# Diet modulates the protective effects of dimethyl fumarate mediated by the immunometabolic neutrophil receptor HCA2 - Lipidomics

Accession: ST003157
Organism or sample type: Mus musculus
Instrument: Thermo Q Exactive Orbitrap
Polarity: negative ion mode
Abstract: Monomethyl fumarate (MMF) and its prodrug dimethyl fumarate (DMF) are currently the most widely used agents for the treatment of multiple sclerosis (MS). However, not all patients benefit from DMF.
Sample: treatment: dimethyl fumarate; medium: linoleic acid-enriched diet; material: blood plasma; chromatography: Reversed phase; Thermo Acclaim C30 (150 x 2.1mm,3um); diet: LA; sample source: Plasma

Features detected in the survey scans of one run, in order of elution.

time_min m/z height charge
4.20 1020.317 6.0e4 -
4.20 884.340 5.5e4 -
4.20 830.285 5.4e4 -
4.20 661.458 5.2e4 -
4.20 952.329 4.9e4 -
4.20 898.273 4.9e4 -
4.20 1093.306 4.8e4 -
4.20 601.436 4.0e4 -
4.23 398.235 2.8e5 -
4.23 441.204 1.7e5 -
4.23 1044.278 9.4e4 1
4.23 620.395 8.9e4 -
4.23 1013.605 8.8e4 1
4.23 815.081 6.3e4 -
4.23 560.374 6.2e4 -
4.23 842.100 6.0e4 -
4.23 1112.266 5.8e4 1
4.23 421.334 5.3e4 1
4.26 655.162 1.1e5 -
4.26 657.160 4.0e4 -
4.28 583.259 9.3e5 1
4.28 396.219 6.1e5 1
4.28 605.241 3.2e5 1
4.28 627.223 1.6e5 1
4.28 673.229 6.7e4 -
4.28 552.369 5.0e4 1
4.28 1128.607 4.0e4 -
4.28 671.187 3.9e4 -
4.31 859.541 1.9e5 1
4.31 649.205 1.0e5 1
4.31 329.250 8.3e4 1
4.31 697.481 8.3e4 1
4.31 637.459 6.0e4 1
4.31 492.348 5.0e4 1
4.34 522.324 1.6e5 1
4.34 997.612 4.7e4 2
4.36 491.325 3.0e5 1
4.36 724.487 1.9e5 1
4.36 535.351 1.5e5 1
4.36 507.350 4.5e4 -
4.36 445.319 4.1e4 -
4.38 522.359 9.6e5 1
4.38 464.317 6.6e5 1
4.38 481.301 6.3e5 1
4.38 494.364 5.6e5 1
4.38 463.291 4.9e5 1
4.38 554.385 4.3e5 1
4.38 650.369 1.8e5 -
4.38 981.135 1.3e5 1
4.38 718.357 1.2e5 1
4.38 584.386 9.1e4 -
4.38 786.343 8.3e4 1
4.38 854.331 8.2e4 1
4.38 810.526 7.2e4 1
4.38 325.276 6.6e4 1
4.38 922.320 5.9e4 -
4.38 990.307 5.7e4 -
4.38 622.374 5.5e4 1
4.38 397.334 5.1e4 1
4.38 971.107 5.1e4 1
4.38 532.305 4.7e4 -
4.38 419.317 4.3e4 1
4.42 646.413 1.0e5 1
4.42 586.391 9.1e4 1
4.42 313.080 8.5e4 -
4.42 727.138 7.6e4 1
4.42 754.157 7.5e4 1
4.42 737.167 5.9e4 1
4.42 485.071 5.4e4 -
4.42 297.048 5.0e4 -
4.42 781.193 4.9e4 -
4.42 520.380 4.1e4 1
4.46 297.281 1.9e5 1
4.46 681.488 5.2e4 1
4.46 494.328 4.8e4 1
4.46 1494.787 4.6e4 1
4.46 621.465 4.6e4 1
4.46 524.338 4.4e4 -
4.49 466.333 2.6e5 1
4.49 722.467 1.3e5 1
4.49 281.286 7.1e4 1
4.49 349.274 6.8e4 1
4.49 299.261 5.4e4 -
4.49 680.459 4.8e4 1
4.49 444.318 4.2e4 -
4.52 1283.649 1.6e5 1
4.52 1348.730 6.0e4 1
4.52 776.519 4.0e4 -
4.55 367.287 5.9e4 1
4.57 501.317 5.9e5 1
4.57 648.473 5.3e5 1
4.57 694.479 2.4e5 1
4.57 1478.793 1.1e5 1
4.57 684.451 1.1e5 1
4.57 679.471 6.0e4 -
4.57 619.449 5.4e4 1
4.57 452.281 5.4e4 -
4.57 670.450 5.1e4 1
4.57 762.467 4.6e4 1
4.57 569.305 3.9e4 1
4.60 423.329 1.5e5 1
4.60 305.250 4.2e4 1
4.62 1332.734 3.2e5 1
4.62 1267.653 8.7e4 1
4.62 1400.721 5.0e4 1
4.65 485.340 3.9e4 -
4.68 655.425 4.1e5 1
4.68 463.291 4.1e5 1
4.68 1165.689 2.6e5 1
4.68 340.212 7.8e4 -
4.68 478.296 6.5e4 1
4.68 696.463 5.5e4 -
4.68 459.197 5.2e4 -
4.68 510.883 5.1e4 -
4.68 531.279 4.9e4 -
4.68 1009.374 4.6e4 -
4.68 646.860 4.1e4 -
4.72 413.365 5.2e5 1
4.72 520.912 2.4e5 1
4.72 588.900 2.3e5 1
4.72 323.221 1.5e5 -
4.72 477.306 1.5e5 1
4.72 656.888 1.2e5 1
4.72 632.477 1.2e5 1
4.72 423.350 1.1e5 -
4.72 967.576 1.1e5 1
4.72 678.483 1.1e5 -
4.72 255.234 1.0e5 -
4.72 547.959 9.3e4 1
4.72 534.928 9.3e4 -
4.72 602.916 8.6e4 -
4.72 665.359 7.9e4 1
4.72 475.329 7.7e4 -
4.72 445.332 7.3e4 1
4.72 615.947 7.1e4 -
4.72 683.935 6.1e4 -
4.72 751.923 6.1e4 -
4.72 994.595 5.9e4 1
4.72 578.871 5.6e4 -
4.72 670.904 5.1e4 -
4.72 466.940 4.3e4 -
4.72 604.874 4.0e4 -
4.72 724.876 3.9e4 -
4.75 1249.695 3.7e5 1
4.75 315.042 2.9e5 1
4.75 361.164 2.4e5 1
4.75 1203.692 1.6e5 1
4.75 515.331 9.4e4 1
4.75 1317.681 9.2e4 1
4.75 871.577 9.0e4 1
4.75 931.598 8.6e4 1
4.75 452.924 8.2e4 -
4.75 620.414 6.8e4 -
4.75 559.472 6.4e4 -
4.75 1385.669 6.0e4 -
4.79 441.089 3.9e5 1
4.79 281.249 2.9e5 1
4.79 293.177 2.1e5 1
4.79 440.081 8.9e4 -
4.79 1213.655 8.9e4 -
4.79 378.155 7.6e4 1
4.79 1330.715 6.7e4 1
4.79 469.331 6.0e4 -
4.79 825.151 5.9e4 -
4.79 460.332 5.3e4 -
4.79 757.163 4.9e4 -
4.79 925.429 4.2e4 -
4.79 947.594 3.9e4 1
4.79 718.448 3.9e4 -
4.81 536.374 1.1e6 1
4.81 622.411 3.9e5 1
4.81 562.389 3.4e5 1
4.81 776.478 2.3e5 1
4.81 664.383 2.0e5 1
4.81 732.371 1.7e5 1
4.81 349.237 1.7e5 1
4.81 800.359 1.2e5 1
4.81 1265.634 1.2e5 1
4.81 868.346 1.0e5 1
4.81 585.488 1.0e5 -
4.81 366.227 9.7e4 -
4.81 936.334 9.5e4 1
4.81 929.583 8.4e4 1
4.81 311.296 7.6e4 1
4.81 799.450 7.4e4 1
4.81 912.454 6.7e4 1
4.81 1004.322 6.5e4 1
4.81 411.207 6.2e4 -
4.81 789.452 6.1e4 -
4.81 690.399 5.7e4 1
4.81 485.212 5.6e4 -
4.81 758.386 5.2e4 -
4.81 721.463 5.1e4 -
4.81 1003.414 5.0e4 -
4.81 980.442 4.9e4 -
4.81 826.375 4.3e4 -
4.81 894.362 4.3e4 -
4.81 553.200 4.2e4 -
4.81 793.469 3.9e4 -
4.85 606.416 6.7e5 1
